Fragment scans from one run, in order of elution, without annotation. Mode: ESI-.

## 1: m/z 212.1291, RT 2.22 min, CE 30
| m/z | Intensity |
| --- | --- |
| 92.0490 | 308 |
| 134.0269 | 54 |
| 136.0422 | 227 |
| 140.9998 | 292 |
| 146.0958 | 451 |
| 148.1115 | 999 |
| 156.0110 | 187 |
| 212.1308 | 55 |

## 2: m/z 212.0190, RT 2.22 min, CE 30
| m/z | Intensity |
| --- | --- |
| 92.0489 | 315 |
| 134.0265 | 66 |
| 136.0420 | 232 |
| 140.9998 | 351 |
| 146.0957 | 484 |
| 148.1115 | 999 |
| 156.0109 | 235 |

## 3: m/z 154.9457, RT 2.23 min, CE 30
| m/z | Intensity |
| --- | --- |
| 72.9916 | 6 |
| 139.0414 | 5 |
| 154.9457 | 999 |

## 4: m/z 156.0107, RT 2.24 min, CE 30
| m/z | Intensity |
| --- | --- |
| 78.9717 | 16 |
| 79.9795 | 23 |
| 92.0489 | 494 |
| 156.0108 | 999 |

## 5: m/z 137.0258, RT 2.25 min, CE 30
| m/z | Intensity |
| --- | --- |
| 76.9684 | 166 |
| 79.2739 | 87 |
| 94.0419 | 77 |
| 94.9790 | 999 |
| 96.8427 | 78 |

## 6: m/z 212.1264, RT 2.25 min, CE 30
| m/z | Intensity |
| --- | --- |
| 92.0488 | 318 |
| 134.0264 | 52 |
| 136.0420 | 258 |
| 140.9999 | 359 |
| 146.0958 | 468 |
| 148.1115 | 999 |
| 156.0108 | 215 |

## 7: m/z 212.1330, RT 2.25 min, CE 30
| m/z | Intensity |
| --- | --- |
| 92.0489 | 335 |
| 134.0262 | 58 |
| 136.0422 | 225 |
| 140.9999 | 353 |
| 146.0957 | 545 |
| 148.1115 | 999 |
| 156.0106 | 222 |

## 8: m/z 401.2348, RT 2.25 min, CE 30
| m/z | Intensity |
| --- | --- |
| 305.2470 | 999 |

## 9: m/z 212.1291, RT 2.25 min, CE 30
| m/z | Intensity |
| --- | --- |
| 92.0489 | 323 |
| 134.0267 | 51 |
| 136.0420 | 215 |
| 140.9999 | 340 |
| 146.0958 | 499 |
| 148.1115 | 999 |
| 156.0107 | 243 |

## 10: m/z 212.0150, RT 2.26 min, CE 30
| m/z | Intensity |
| --- | --- |
| 92.0489 | 321 |
| 134.0265 | 48 |
| 136.0421 | 218 |
| 140.9998 | 354 |
| 146.0959 | 458 |
| 148.1115 | 999 |
| 156.0106 | 208 |

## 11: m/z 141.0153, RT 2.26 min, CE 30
| m/z | Intensity |
| --- | --- |
| 98.9550 | 833 |
| 118.3539 | 980 |
| 141.0182 | 999 |

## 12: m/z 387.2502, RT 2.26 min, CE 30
| m/z | Intensity |
| --- | --- |
| 141.0154 | 40 |
| 305.2471 | 999 |
| 387.2499 | 168 |

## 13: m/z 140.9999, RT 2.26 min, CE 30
| m/z | Intensity |
| --- | --- |
| 70.6820 | 870 |
| 71.1230 | 967 |
| 130.5378 | 999 |

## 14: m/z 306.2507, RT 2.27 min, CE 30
| m/z | Intensity |
| --- | --- |
| 306.2507 | 999 |

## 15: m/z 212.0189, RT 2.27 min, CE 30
| m/z | Intensity |
| --- | --- |
| 92.0489 | 303 |
| 134.0265 | 59 |
| 136.0421 | 242 |
| 140.9999 | 331 |
| 146.0958 | 461 |
| 148.1115 | 999 |
| 156.0108 | 218 |

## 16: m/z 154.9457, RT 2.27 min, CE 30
| m/z | Intensity |
| --- | --- |
| 72.9914 | 9 |
| 154.9457 | 999 |

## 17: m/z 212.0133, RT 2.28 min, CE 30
| m/z | Intensity |
| --- | --- |
| 92.0489 | 309 |
| 134.0265 | 67 |
| 136.0420 | 225 |
| 140.9997 | 321 |
| 146.0958 | 463 |
| 148.1115 | 999 |
| 156.0106 | 215 |
| 212.0115 | 72 |

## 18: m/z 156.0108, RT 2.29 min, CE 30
| m/z | Intensity |
| --- | --- |
| 78.9717 | 23 |
| 79.9796 | 21 |
| 92.0489 | 454 |
| 156.0108 | 999 |

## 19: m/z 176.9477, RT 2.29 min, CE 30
| m/z | Intensity |
| --- | --- |
| 94.9790 | 161 |
| 156.9414 | 999 |
| 158.9365 | 97 |
| 176.9474 | 184 |

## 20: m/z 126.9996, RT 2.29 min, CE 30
| m/z | Intensity |
| --- | --- |
| 78.8492 | 998 |
| 88.6046 | 999 |

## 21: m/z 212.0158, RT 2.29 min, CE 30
| m/z | Intensity |
| --- | --- |
| 92.0489 | 296 |
| 134.0265 | 64 |
| 136.0418 | 193 |
| 140.9999 | 325 |
| 146.0956 | 430 |
| 148.1115 | 999 |
| 156.0112 | 209 |

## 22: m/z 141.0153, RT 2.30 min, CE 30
| m/z | Intensity |
| --- | --- |
| 70.7105 | 916 |
| 72.2873 | 869 |
| 74.2675 | 999 |
| 74.9347 | 862 |
| 105.9488 | 883 |

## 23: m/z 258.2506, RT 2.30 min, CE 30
| m/z | Intensity |
| --- | --- |
| 258.1683 | 8 |
| 258.2506 | 999 |
| 258.2996 | 6 |
| 258.3149 | 10 |

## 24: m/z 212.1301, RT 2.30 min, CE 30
| m/z | Intensity |
| --- | --- |
| 92.0488 | 322 |
| 134.0264 | 68 |
| 136.0421 | 225 |
| 140.9998 | 350 |
| 146.0958 | 519 |
| 148.1115 | 999 |
| 156.0108 | 233 |

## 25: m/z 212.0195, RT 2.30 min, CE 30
| m/z | Intensity |
| --- | --- |
| 92.0489 | 294 |
| 136.0422 | 212 |
| 140.9998 | 327 |
| 146.0959 | 468 |
| 148.1115 | 999 |
| 156.0112 | 213 |

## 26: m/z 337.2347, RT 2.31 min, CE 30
| m/z | Intensity |
| --- | --- |
| 254.9062 | 42 |
| 255.2317 | 999 |
| 337.2348 | 176 |

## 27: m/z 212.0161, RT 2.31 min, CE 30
| m/z | Intensity |
| --- | --- |
| 92.0489 | 298 |
| 134.0268 | 50 |
| 136.0420 | 224 |
| 140.9998 | 325 |
| 146.0959 | 478 |
| 148.1115 | 999 |
| 156.0108 | 215 |

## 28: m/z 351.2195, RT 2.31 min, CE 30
| m/z | Intensity |
| --- | --- |
| 255.2317 | 999 |

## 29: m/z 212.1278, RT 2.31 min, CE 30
| m/z | Intensity |
| --- | --- |
| 92.0489 | 350 |
| 134.0264 | 64 |
| 136.0419 | 259 |
| 140.9998 | 363 |
| 146.0958 | 541 |
| 148.1115 | 999 |
| 156.0109 | 245 |

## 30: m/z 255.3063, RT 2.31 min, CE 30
| m/z | Intensity |
| --- | --- |
| 196.8970 | 999 |

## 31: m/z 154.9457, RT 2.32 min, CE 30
| m/z | Intensity |
| --- | --- |
| 154.9457 | 999 |

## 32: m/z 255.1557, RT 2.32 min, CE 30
| m/z | Intensity |
| --- | --- |
| 196.7852 | 979 |
| 255.1520 | 999 |

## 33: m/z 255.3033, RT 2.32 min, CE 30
| m/z | Intensity |
| --- | --- |
| 255.2317 | 999 |
| 255.2819 | 6 |
| 255.2974 | 10 |

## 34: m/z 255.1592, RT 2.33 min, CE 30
| m/z | Intensity |
| --- | --- |
| 255.1515 | 8 |
| 255.1663 | 6 |
| 255.2317 | 999 |
| 255.2810 | 8 |
| 255.2949 | 9 |

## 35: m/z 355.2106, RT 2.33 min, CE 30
| m/z | Intensity |
| --- | --- |
| 78.9641 | 33 |
| 98.9703 | 857 |
| 255.2317 | 999 |
| 256.2355 | 77 |
| 257.2384 | 105 |
| 259.2539 | 56 |

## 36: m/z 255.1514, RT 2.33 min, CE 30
| m/z | Intensity |
| --- | --- |
| 255.1664 | 10 |
| 255.2317 | 999 |

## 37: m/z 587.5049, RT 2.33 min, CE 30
| m/z | Intensity |
| --- | --- |
| 255.2317 | 999 |

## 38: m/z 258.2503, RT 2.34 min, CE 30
| m/z | Intensity |
| --- | --- |
| 258.1845 | 10 |
| 258.2507 | 999 |

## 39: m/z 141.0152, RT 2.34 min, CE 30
| m/z | Intensity |
| --- | --- |
| 92.0803 | 728 |
| 141.0191 | 999 |

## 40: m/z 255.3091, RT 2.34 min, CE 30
| m/z | Intensity |
| --- | --- |
| 255.1521 | 6 |
| 255.1664 | 6 |
| 255.2317 | 999 |
| 255.2949 | 9 |

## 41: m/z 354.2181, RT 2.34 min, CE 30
| m/z | Intensity |
| --- | --- |
| 255.2319 | 361 |
| 256.2353 | 999 |
| 258.2508 | 184 |

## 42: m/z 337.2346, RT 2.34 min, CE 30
| m/z | Intensity |
| --- | --- |
| 255.2317 | 999 |
| 337.2345 | 188 |

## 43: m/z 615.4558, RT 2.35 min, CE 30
| m/z | Intensity |
| --- | --- |
| 255.2317 | 999 |
| 337.2348 | 352 |
| 533.4532 | 281 |

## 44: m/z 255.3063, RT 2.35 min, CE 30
| m/z | Intensity |
| --- | --- |
| 255.1507 | 7 |
| 255.2318 | 999 |
| 255.2952 | 11 |

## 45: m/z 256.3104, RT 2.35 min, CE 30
| m/z | Intensity |
| --- | --- |
| 256.1695 | 9 |
| 256.2352 | 999 |

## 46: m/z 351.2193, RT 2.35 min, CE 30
| m/z | Intensity |
| --- | --- |
| 255.2317 | 999 |

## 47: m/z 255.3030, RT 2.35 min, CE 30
| m/z | Intensity |
| --- | --- |
| 255.1514 | 7 |
| 255.1665 | 6 |
| 255.2317 | 999 |
| 255.2812 | 8 |
| 255.2950 | 11 |

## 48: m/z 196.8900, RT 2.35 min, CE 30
| m/z | Intensity |
| --- | --- |
| 87.1233 | 999 |
| 108.2930 | 932 |
| 154.3584 | 942 |

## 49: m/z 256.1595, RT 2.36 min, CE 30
| m/z | Intensity |
| --- | --- |
| 256.1717 | 8 |
| 256.2351 | 999 |
| 256.3008 | 7 |
| 256.3153 | 7 |

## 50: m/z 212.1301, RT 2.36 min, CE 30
| m/z | Intensity |
| --- | --- |
| 92.0489 | 332 |
| 134.0266 | 53 |
| 136.0421 | 202 |
| 140.9998 | 344 |
| 146.0957 | 468 |
| 148.1115 | 999 |
| 156.0107 | 210 |

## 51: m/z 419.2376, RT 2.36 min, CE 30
| m/z | Intensity |
| --- | --- |
| 141.0152 | 271 |
| 255.2317 | 999 |
| 337.2345 | 599 |

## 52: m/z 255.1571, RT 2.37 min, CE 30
| m/z | Intensity |
| --- | --- |
| 255.2317 | 999 |
| 255.2959 | 11 |

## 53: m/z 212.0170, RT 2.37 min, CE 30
| m/z | Intensity |
| --- | --- |
| 92.0489 | 280 |
| 136.0421 | 223 |
| 140.9999 | 340 |
| 146.0959 | 567 |
| 148.1115 | 999 |
| 156.0109 | 233 |

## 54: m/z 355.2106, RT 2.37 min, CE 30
| m/z | Intensity |
| --- | --- |
| 78.9641 | 47 |
| 98.9702 | 864 |
| 255.2318 | 999 |
| 256.2352 | 51 |
| 257.2382 | 106 |

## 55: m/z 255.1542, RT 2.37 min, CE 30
| m/z | Intensity |
| --- | --- |
| 255.1691 | 8 |
| 255.1807 | 6 |
| 255.2317 | 999 |
| 255.2964 | 7 |
| 255.3104 | 7 |

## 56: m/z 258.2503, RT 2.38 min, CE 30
| m/z | Intensity |
| --- | --- |
| 258.1678 | 5 |
| 258.2507 | 999 |
| 258.3157 | 5 |

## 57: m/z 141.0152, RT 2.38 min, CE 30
| m/z | Intensity |
| --- | --- |
| 84.1439 | 692 |
| 129.2744 | 694 |
| 141.0187 | 999 |

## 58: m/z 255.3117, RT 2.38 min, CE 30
| m/z | Intensity |
| --- | --- |
| 255.2317 | 999 |
| 255.2965 | 8 |

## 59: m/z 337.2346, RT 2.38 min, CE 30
| m/z | Intensity |
| --- | --- |
| 255.2317 | 999 |
| 337.2348 | 153 |

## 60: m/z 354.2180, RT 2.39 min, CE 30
| m/z | Intensity |
| --- | --- |
| 255.2319 | 350 |
| 256.2352 | 999 |
| 258.2504 | 58 |

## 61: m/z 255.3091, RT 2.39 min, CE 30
| m/z | Intensity |
| --- | --- |
| 255.1674 | 7 |
| 255.2317 | 999 |
| 255.2938 | 9 |

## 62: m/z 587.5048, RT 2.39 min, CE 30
| m/z | Intensity |
| --- | --- |
| 255.2318 | 999 |

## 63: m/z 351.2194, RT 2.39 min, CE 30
| m/z | Intensity |
| --- | --- |
| 255.2318 | 999 |

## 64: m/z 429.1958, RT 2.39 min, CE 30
| m/z | Intensity |
| --- | --- |
| 154.9458 | 744 |
| 172.9563 | 999 |
| 255.2321 | 145 |

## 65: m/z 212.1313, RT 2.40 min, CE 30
| m/z | Intensity |
| --- | --- |
| 92.0490 | 284 |
| 134.0262 | 48 |
| 136.0421 | 221 |
| 140.9998 | 337 |
| 146.0958 | 435 |
| 148.1114 | 999 |
| 156.0108 | 219 |

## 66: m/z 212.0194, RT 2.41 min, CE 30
| m/z | Intensity |
| --- | --- |
| 92.0489 | 336 |
| 134.0264 | 58 |
| 136.0421 | 219 |
| 140.9998 | 344 |
| 146.0958 | 469 |
| 148.1115 | 999 |
| 156.0110 | 209 |

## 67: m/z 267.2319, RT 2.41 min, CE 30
| m/z | Intensity |
| --- | --- |
| 267.2319 | 999 |

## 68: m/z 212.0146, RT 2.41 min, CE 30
| m/z | Intensity |
| --- | --- |
| 92.0489 | 328 |
| 134.0264 | 65 |
| 136.0421 | 225 |
| 140.9997 | 324 |
| 146.0958 | 498 |
| 148.1115 | 999 |
| 156.0107 | 224 |

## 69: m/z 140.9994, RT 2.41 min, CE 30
| m/z | Intensity |
| --- | --- |
| 141.0189 | 999 |

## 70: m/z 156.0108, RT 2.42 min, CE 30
| m/z | Intensity |
| --- | --- |
| 78.9716 | 18 |
| 79.9794 | 19 |
| 92.0489 | 464 |
| 156.0109 | 999 |

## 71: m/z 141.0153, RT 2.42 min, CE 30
| m/z | Intensity |
| --- | --- |
| 85.2325 | 618 |
| 93.9155 | 578 |
| 99.4301 | 615 |
| 141.0192 | 999 |

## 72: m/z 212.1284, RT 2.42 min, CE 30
| m/z | Intensity |
| --- | --- |
| 92.0490 | 357 |
| 134.0266 | 56 |
| 136.0421 | 230 |
| 140.9998 | 327 |
| 146.0958 | 504 |
| 148.1115 | 999 |
| 156.0109 | 241 |
| 197.8672 | 63 |

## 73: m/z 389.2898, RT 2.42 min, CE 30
| m/z | Intensity |
| --- | --- |
| 130.0226 | 663 |
| 171.8537 | 999 |
| 197.9185 | 744 |
| 245.8818 | 788 |

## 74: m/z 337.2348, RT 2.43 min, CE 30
| m/z | Intensity |
| --- | --- |
| 172.9562 | 49 |
| 194.9393 | 51 |
| 254.9055 | 336 |
| 255.2318 | 999 |
| 274.8793 | 49 |
| 337.2358 | 173 |

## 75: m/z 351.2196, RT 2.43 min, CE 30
| m/z | Intensity |
| --- | --- |
| 70.8307 | 33 |
| 76.0701 | 37 |
| 77.4783 | 34 |
| 81.5896 | 33 |
| 89.7597 | 33 |
| 105.5390 | 32 |
| 134.1887 | 32 |
| 201.2077 | 72 |
| 255.2315 | 999 |
| 274.4381 | 35 |

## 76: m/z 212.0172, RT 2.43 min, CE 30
| m/z | Intensity |
| --- | --- |
| 92.0489 | 329 |
| 134.0265 | 50 |
| 136.0421 | 251 |
| 140.9999 | 336 |
| 146.0958 | 488 |
| 148.1115 | 999 |
| 156.0108 | 246 |
| 212.0160 | 60 |

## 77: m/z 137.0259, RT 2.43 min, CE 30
| m/z | Intensity |
| --- | --- |
| 76.9684 | 282 |
| 89.4884 | 66 |
| 94.9789 | 999 |
| 100.2315 | 64 |
| 113.8347 | 75 |

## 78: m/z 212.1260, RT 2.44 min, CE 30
| m/z | Intensity |
| --- | --- |
| 92.0490 | 390 |
| 134.0265 | 67 |
| 136.0421 | 242 |
| 140.9998 | 358 |
| 146.0958 | 515 |
| 148.1115 | 999 |
| 156.0107 | 247 |
| 212.1223 | 123 |

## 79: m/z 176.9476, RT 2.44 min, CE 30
| m/z | Intensity |
| --- | --- |
| 94.9788 | 129 |
| 156.9413 | 999 |
| 158.9366 | 87 |
| 176.9482 | 173 |

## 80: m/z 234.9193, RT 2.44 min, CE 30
| m/z | Intensity |
| --- | --- |
| 77.8721 | 20 |
| 174.9520 | 76 |
| 214.9126 | 257 |
| 216.9094 | 555 |
| 234.9198 | 999 |

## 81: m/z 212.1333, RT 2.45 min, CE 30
| m/z | Intensity |
| --- | --- |
| 92.0489 | 331 |
| 134.0266 | 53 |
| 136.0421 | 225 |
| 140.9997 | 354 |
| 146.0958 | 472 |
| 148.1115 | 999 |
| 156.0107 | 231 |

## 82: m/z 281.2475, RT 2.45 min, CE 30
| m/z | Intensity |
| --- | --- |
| 90.7615 | 10 |
| 281.2473 | 999 |

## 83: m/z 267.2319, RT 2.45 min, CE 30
| m/z | Intensity |
| --- | --- |
| 267.2318 | 999 |
| 267.3005 | 7 |

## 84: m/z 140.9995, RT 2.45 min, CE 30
| m/z | Intensity |
| --- | --- |
| 78.6157 | 825 |
| 82.7700 | 875 |
| 91.7080 | 999 |

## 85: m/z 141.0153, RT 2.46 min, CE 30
| m/z | Intensity |
| --- | --- |
| 80.0517 | 973 |
| 85.9308 | 757 |
| 86.9015 | 886 |
| 89.1025 | 789 |
| 93.0183 | 758 |
| 93.9459 | 779 |
| 107.9469 | 711 |
| 110.0050 | 807 |
| 141.0189 | 999 |

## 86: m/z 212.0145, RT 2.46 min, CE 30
| m/z | Intensity |
| --- | --- |
| 92.0489 | 308 |
| 134.0264 | 63 |
| 136.0421 | 237 |
| 140.9998 | 316 |
| 146.0958 | 541 |
| 148.1115 | 999 |
| 156.0108 | 185 |

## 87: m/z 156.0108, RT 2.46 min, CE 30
| m/z | Intensity |
| --- | --- |
| 79.9795 | 22 |
| 92.0489 | 486 |
| 156.0109 | 999 |

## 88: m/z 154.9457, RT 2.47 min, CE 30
| m/z | Intensity |
| --- | --- |
| 72.9914 | 12 |
| 154.9457 | 999 |

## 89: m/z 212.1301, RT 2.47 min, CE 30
| m/z | Intensity |
| --- | --- |
| 92.0489 | 354 |
| 134.0263 | 60 |
| 136.0421 | 237 |
| 140.9998 | 304 |
| 146.0958 | 488 |
| 148.1115 | 999 |
| 156.0109 | 231 |

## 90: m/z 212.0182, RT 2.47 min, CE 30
| m/z | Intensity |
| --- | --- |
| 92.0490 | 310 |
| 134.0263 | 55 |
| 136.0420 | 205 |
| 140.9999 | 317 |
| 146.0959 | 486 |
| 148.1115 | 999 |
| 156.0107 | 203 |

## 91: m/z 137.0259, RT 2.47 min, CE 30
| m/z | Intensity |
| --- | --- |
| 75.5884 | 72 |
| 76.9686 | 108 |
| 94.9791 | 999 |
| 97.8513 | 57 |
| 135.0626 | 67 |

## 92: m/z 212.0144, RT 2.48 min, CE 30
| m/z | Intensity |
| --- | --- |
| 92.0489 | 312 |
| 134.0263 | 48 |
| 136.0422 | 224 |
| 140.9999 | 325 |
| 146.0958 | 453 |
| 148.1115 | 999 |
| 156.0108 | 198 |

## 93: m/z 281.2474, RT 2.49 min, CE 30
| m/z | Intensity |
| --- | --- |
| 198.1310 | 9 |
| 281.2474 | 999 |

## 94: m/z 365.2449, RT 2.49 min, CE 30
| m/z | Intensity |
| --- | --- |
| 108.8738 | 233 |
| 198.0228 | 999 |
| 282.8972 | 255 |
| 283.2576 | 262 |
| 285.6890 | 263 |
| 292.8896 | 466 |
| 304.2015 | 337 |
| 343.7785 | 240 |

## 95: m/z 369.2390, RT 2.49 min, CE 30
| m/z | Intensity |
| --- | --- |
| 72.1835 | 835 |
| 78.0907 | 860 |
| 87.6401 | 888 |
| 183.7650 | 798 |
| 204.9692 | 999 |
| 298.4573 | 790 |

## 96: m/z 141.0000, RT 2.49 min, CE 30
| m/z | Intensity |
| --- | --- |
| 114.8399 | 999 |

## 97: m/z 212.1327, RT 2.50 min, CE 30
| m/z | Intensity |
| --- | --- |
| 92.0490 | 355 |
| 134.0267 | 69 |
| 136.0420 | 227 |
| 140.9997 | 377 |
| 146.0959 | 521 |
| 148.1115 | 999 |
| 156.0108 | 203 |

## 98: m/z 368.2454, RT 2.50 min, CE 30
| m/z | Intensity |
| --- | --- |
| 89.5320 | 934 |
| 107.8254 | 999 |
| 112.8345 | 997 |
| 309.3732 | 914 |

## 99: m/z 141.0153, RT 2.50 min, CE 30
| m/z | Intensity |
| --- | --- |
| 70.0121 | 791 |
| 81.9346 | 883 |
| 97.9366 | 635 |
| 98.0616 | 749 |
| 109.9434 | 764 |
| 141.0186 | 999 |

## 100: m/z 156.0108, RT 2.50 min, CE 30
| m/z | Intensity |
| --- | --- |
| 78.9716 | 17 |
| 79.9795 | 38 |
| 92.0489 | 457 |
| 156.0108 | 999 |

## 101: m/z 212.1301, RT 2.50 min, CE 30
| m/z | Intensity |
| --- | --- |
| 92.0490 | 301 |
| 134.0265 | 75 |
| 136.0421 | 229 |
| 140.9997 | 341 |
| 146.0958 | 487 |
| 148.1114 | 999 |
| 156.0108 | 217 |

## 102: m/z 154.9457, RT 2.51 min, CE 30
| m/z | Intensity |
| --- | --- |
| 72.9914 | 8 |
| 149.9026 | 6 |
| 154.9457 | 999 |

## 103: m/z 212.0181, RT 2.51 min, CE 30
| m/z | Intensity |
| --- | --- |
| 92.0489 | 323 |
| 134.0264 | 57 |
| 136.0420 | 234 |
| 140.9997 | 338 |
| 146.0958 | 481 |
| 148.1115 | 999 |
| 156.0111 | 200 |

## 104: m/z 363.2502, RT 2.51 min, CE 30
| m/z | Intensity |
| --- | --- |
| 281.2473 | 999 |
| 363.2499 | 161 |

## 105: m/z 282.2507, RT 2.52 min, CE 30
| m/z | Intensity |
| --- | --- |
| 282.1924 | 6 |
| 282.2507 | 999 |
| 282.3095 | 6 |
| 282.3264 | 10 |

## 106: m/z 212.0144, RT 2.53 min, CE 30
| m/z | Intensity |
| --- | --- |
| 92.0488 | 321 |
| 134.0263 | 48 |
| 136.0419 | 284 |
| 140.9998 | 368 |
| 146.0958 | 484 |
| 148.1115 | 999 |
| 156.0109 | 238 |

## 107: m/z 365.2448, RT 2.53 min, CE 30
| m/z | Intensity |
| --- | --- |
| 105.1050 | 179 |
| 159.8230 | 221 |
| 171.0216 | 196 |
| 198.0164 | 693 |
| 281.2478 | 358 |
| 283.2545 | 999 |
| 304.2133 | 267 |

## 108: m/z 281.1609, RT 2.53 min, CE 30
| m/z | Intensity |
| --- | --- |
| 281.1576 | 5 |
| 281.1712 | 8 |
| 281.2474 | 999 |
| 281.3040 | 6 |
| 281.3197 | 6 |

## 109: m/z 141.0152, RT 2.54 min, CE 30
| m/z | Intensity |
| --- | --- |
| 72.9987 | 945 |
| 73.8932 | 999 |
| 77.9943 | 827 |
| 86.9614 | 939 |
| 98.0406 | 863 |
| 98.1280 | 878 |
| 113.0752 | 917 |
| 117.1155 | 786 |
| 128.8560 | 884 |
| 133.8659 | 863 |

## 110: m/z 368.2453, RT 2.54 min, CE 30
| m/z | Intensity |
| --- | --- |
| 70.1129 | 154 |
| 97.3035 | 150 |
| 120.2131 | 152 |
| 126.5638 | 140 |
| 133.7557 | 157 |
| 196.6453 | 999 |
| 281.2480 | 628 |

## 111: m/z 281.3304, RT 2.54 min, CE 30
| m/z | Intensity |
| --- | --- |
| 70.3098 | 999 |

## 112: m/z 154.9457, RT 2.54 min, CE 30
| m/z | Intensity |
| --- | --- |
| 154.9457 | 999 |

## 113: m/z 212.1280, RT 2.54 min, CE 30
| m/z | Intensity |
| --- | --- |
| 92.0490 | 325 |
| 134.0265 | 62 |
| 136.0419 | 200 |
| 140.9998 | 332 |
| 146.0959 | 473 |
| 148.1115 | 999 |
| 156.0106 | 209 |

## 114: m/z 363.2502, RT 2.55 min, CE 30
| m/z | Intensity |
| --- | --- |
| 281.2473 | 999 |
| 363.2504 | 163 |

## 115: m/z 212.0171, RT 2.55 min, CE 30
| m/z | Intensity |
| --- | --- |
| 92.0489 | 306 |
| 134.0263 | 51 |
| 136.0420 | 233 |
| 140.9999 | 335 |
| 146.0958 | 435 |
| 148.1115 | 999 |
| 156.0107 | 205 |
| 212.0132 | 70 |

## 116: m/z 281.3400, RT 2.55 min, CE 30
| m/z | Intensity |
| --- | --- |
| 70.3099 | 999 |

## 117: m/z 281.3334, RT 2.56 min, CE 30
| m/z | Intensity |
| --- | --- |
| 281.1555 | 5 |
| 281.1716 | 7 |
| 281.2473 | 999 |
| 281.3043 | 7 |
| 281.3196 | 7 |

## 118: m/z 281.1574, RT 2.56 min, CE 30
| m/z | Intensity |
| --- | --- |
| 70.3099 | 999 |

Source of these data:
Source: Homo sapiens
Acquired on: Thermo Q Exactive Plus Orbitrap
Study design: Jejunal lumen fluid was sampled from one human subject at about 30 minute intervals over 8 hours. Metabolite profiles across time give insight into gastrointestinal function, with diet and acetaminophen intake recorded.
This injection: time: time point 17; method: CSH, negative mode; material: jejunum lumen supernatant; factor: Time point 17
Dataset: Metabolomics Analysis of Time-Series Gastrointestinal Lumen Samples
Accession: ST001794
